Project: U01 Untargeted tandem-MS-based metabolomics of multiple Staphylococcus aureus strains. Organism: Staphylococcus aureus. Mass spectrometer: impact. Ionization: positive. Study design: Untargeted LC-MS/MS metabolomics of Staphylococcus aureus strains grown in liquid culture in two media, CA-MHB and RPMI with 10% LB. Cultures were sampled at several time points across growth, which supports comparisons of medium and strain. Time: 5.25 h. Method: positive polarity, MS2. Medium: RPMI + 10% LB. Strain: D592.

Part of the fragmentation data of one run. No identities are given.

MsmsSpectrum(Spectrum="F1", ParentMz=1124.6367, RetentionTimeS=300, data=[(455.2638,13),(472.2402,10),(583.3232,41),(584.3256,14),(781.4610,56),(782.4655,24),(926.5001,100),(927.5022,54),(928.5064,13),(1124.6355,92)])

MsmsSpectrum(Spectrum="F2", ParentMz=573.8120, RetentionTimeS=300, data=[(171.1468,100),(199.1065,39),(217.1323,36),(227.0998,31),(245.1257,28),(342.1797,27),(344.1803,44),(455.2650,40),(474.7436,78),(475.2438,46)])

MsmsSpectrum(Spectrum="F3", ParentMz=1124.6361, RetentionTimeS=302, data=[(455.2655,10),(472.2398,10),(583.3249,31),(584.3295,10),(781.4610,47),(782.4644,22),(926.4999,100),(927.5028,45),(928.5117,11),(1124.6353,95)])

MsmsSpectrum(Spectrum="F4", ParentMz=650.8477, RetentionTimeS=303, data=[(173.1264,20),(183.1483,36),(201.1203,41),(213.0828,27),(230.1122,100),(245.1267,19),(300.1882,20),(337.2213,46),(365.2165,28),(609.3378,19)])

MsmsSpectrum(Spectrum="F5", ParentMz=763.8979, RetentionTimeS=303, data=[(147.0724,21),(183.1487,14),(230.1078,9),(244.1274,100),(245.1278,30),(337.2185,16),(365.2067,11),(514.2805,11),(656.3198,10),(664.3295,11)])

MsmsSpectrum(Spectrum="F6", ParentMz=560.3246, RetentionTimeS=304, data=[(171.1459,61),(199.1051,88),(217.1332,53),(227.1023,97),(229.1199,43),(245.1283,75),(342.1791,76),(344.1802,95),(455.2658,100),(472.2923,53)])

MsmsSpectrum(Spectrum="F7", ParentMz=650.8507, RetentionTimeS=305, data=[(155.0770,15),(173.1278,21),(183.1477,18),(201.1223,47),(213.0844,15),(230.1116,100),(231.1148,17),(300.1855,16),(337.2211,21),(365.2168,18)])

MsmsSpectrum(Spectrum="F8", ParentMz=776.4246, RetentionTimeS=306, data=[(197.1268,16),(230.1141,32),(245.1115,100),(296.2021,18),(331.1609,19),(342.1792,18),(455.2597,19),(472.2903,14),(583.3253,33),(725.4227,27)])

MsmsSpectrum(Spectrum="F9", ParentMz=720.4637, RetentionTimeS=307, data=[(140.1418,14),(211.1428,11),(244.1286,100),(245.1257,16),(253.2275,53),(281.2215,56),(282.2250,26),(378.2751,12),(440.2500,21),(477.3408,29)])

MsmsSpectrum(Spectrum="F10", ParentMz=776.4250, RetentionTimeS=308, data=[(197.1259,12),(230.1124,21),(245.1117,100),(246.1147,14),(296.1953,15),(331.1606,13),(342.1783,12),(583.3264,30),(584.3218,14),(725.4210,18)])

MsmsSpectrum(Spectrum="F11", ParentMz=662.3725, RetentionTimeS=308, data=[(197.1368,5),(245.1114,100),(246.1147,14),(298.1717,15),(342.1785,11),(397.2416,14),(455.2644,7),(496.3112,19),(583.3244,12),(584.3281,8)])

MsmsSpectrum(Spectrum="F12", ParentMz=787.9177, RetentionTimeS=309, data=[(197.1255,22),(230.1109,25),(245.1113,100),(296.1947,15),(331.1602,19),(496.3148,15),(583.3195,13),(707.3954,13),(725.4214,19),(726.4084,13)])

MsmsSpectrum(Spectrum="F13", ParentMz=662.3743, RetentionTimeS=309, data=[(217.1333,11),(229.1524,9),(245.1119,100),(246.1147,12),(298.1756,13),(342.1782,19),(397.2419,22),(427.2729,11),(496.3106,26),(583.3259,28)])

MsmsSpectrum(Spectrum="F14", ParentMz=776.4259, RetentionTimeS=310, data=[(230.1124,28),(242.1475,12),(245.1104,100),(355.1604,17),(428.2122,24),(455.2636,18),(583.3276,23),(584.3222,13),(725.4206,20),(726.4266,15)])

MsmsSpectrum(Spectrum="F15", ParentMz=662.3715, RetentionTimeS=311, data=[(199.1022,12),(213.0857,12),(243.1334,12),(244.1268,29),(245.1124,100),(298.1738,19),(397.2446,21),(427.2617,16),(455.2598,15),(583.3217,12)])

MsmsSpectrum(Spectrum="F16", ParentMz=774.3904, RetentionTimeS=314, data=[(245.1160,11),(347.1811,13),(376.2224,11),(377.2234,12),(428.2112,69),(429.2112,16),(473.2741,91),(474.2778,100),(475.2799,27),(573.3441,14)])

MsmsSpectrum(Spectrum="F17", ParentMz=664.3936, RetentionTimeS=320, data=[(116.0702,5),(217.1161,5),(244.1223,5),(296.1853,6),(365.2168,4),(455.2172,5),(540.0068,10),(601.9639,4),(622.0317,100),(623.0303,10)])

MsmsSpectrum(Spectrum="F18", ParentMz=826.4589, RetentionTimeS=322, data=[(199.1055,21),(227.1011,37),(230.1116,28),(296.1960,20),(344.1803,100),(345.1843,23),(583.3267,43),(707.4082,27),(725.4178,45),(726.4153,18)])

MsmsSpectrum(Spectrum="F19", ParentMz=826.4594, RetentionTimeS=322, data=[(197.1271,20),(199.1046,20),(227.1000,48),(230.1110,29),(296.1945,35),(344.1804,100),(583.3257,62),(584.3212,20),(707.4119,23),(725.4155,41)])

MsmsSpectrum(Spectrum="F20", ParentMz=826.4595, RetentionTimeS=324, data=[(197.1248,25),(227.1040,36),(230.1151,37),(296.1952,29),(344.1788,100),(345.1812,19),(583.3232,54),(584.3292,19),(707.3978,21),(725.4189,36)])

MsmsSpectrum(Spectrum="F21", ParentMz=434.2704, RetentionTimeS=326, data=[(120.0781,21),(169.1312,20),(171.0428,41),(197.1277,98),(199.0747,53),(296.1951,100),(297.2022,14),(367.2690,15),(393.2464,25),(395.2625,41)])

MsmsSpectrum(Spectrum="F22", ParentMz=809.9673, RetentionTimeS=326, data=[(200.1360,13),(244.1239,7),(263.1078,7),(263.1390,40),(264.1389,11),(360.1899,100),(361.1926,26),(553.7631,7),(638.3474,7),(644.0103,6)])

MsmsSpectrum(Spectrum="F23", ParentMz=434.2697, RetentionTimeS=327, data=[(103.1017,12),(169.1328,40),(171.0408,24),(197.1247,47),(199.0755,51),(200.0738,19),(296.1952,100),(365.2434,17),(393.2444,19),(395.2670,48)])

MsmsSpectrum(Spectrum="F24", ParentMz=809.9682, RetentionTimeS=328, data=[(229.1476,9),(230.1075,11),(244.1260,16),(263.1367,32),(360.1909,100),(361.1904,28),(362.2000,8),(440.2606,8),(459.2592,8),(655.1926,8)])

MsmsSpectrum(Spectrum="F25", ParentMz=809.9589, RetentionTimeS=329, data=[(186.1266,10),(229.1594,17),(244.1273,15),(263.1389,37),(264.1373,16),(360.1877,100),(361.1953,36),(459.2593,9),(541.2898,12),(580.8353,10)])

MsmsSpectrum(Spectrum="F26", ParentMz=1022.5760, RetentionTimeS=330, data=[(169.1329,6),(215.1350,5),(263.1373,19),(360.1909,100),(361.1985,17),(453.2484,7),(459.2572,5),(522.2722,5),(638.3585,5),(653.3607,17)])

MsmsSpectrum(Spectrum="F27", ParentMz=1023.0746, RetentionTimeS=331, data=[(263.1382,12),(360.1900,100),(361.1955,25),(362.1957,5),(453.2445,5),(459.2585,7),(522.2756,6),(635.3398,6),(654.3637,12),(933.5375,6)])

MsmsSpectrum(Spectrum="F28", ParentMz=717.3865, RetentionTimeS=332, data=[(169.1315,29),(245.1114,100),(292.1253,20),(310.1394,18),(342.1780,28),(381.2095,30),(409.2047,72),(455.2639,24),(508.2769,30),(583.3272,51)])

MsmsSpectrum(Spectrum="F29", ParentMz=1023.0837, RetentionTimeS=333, data=[(197.1300,9),(245.1154,8),(263.1393,22),(264.1375,8),(360.1915,100),(361.1916,40),(635.3561,7),(653.3643,12),(654.3632,11),(843.4896,9)])

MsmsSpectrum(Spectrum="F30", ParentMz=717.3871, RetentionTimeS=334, data=[(169.1305,27),(245.1122,100),(310.1324,23),(342.1832,24),(381.2111,38),(409.2037,62),(410.2054,27),(455.2708,24),(508.2785,35),(583.3181,61)])
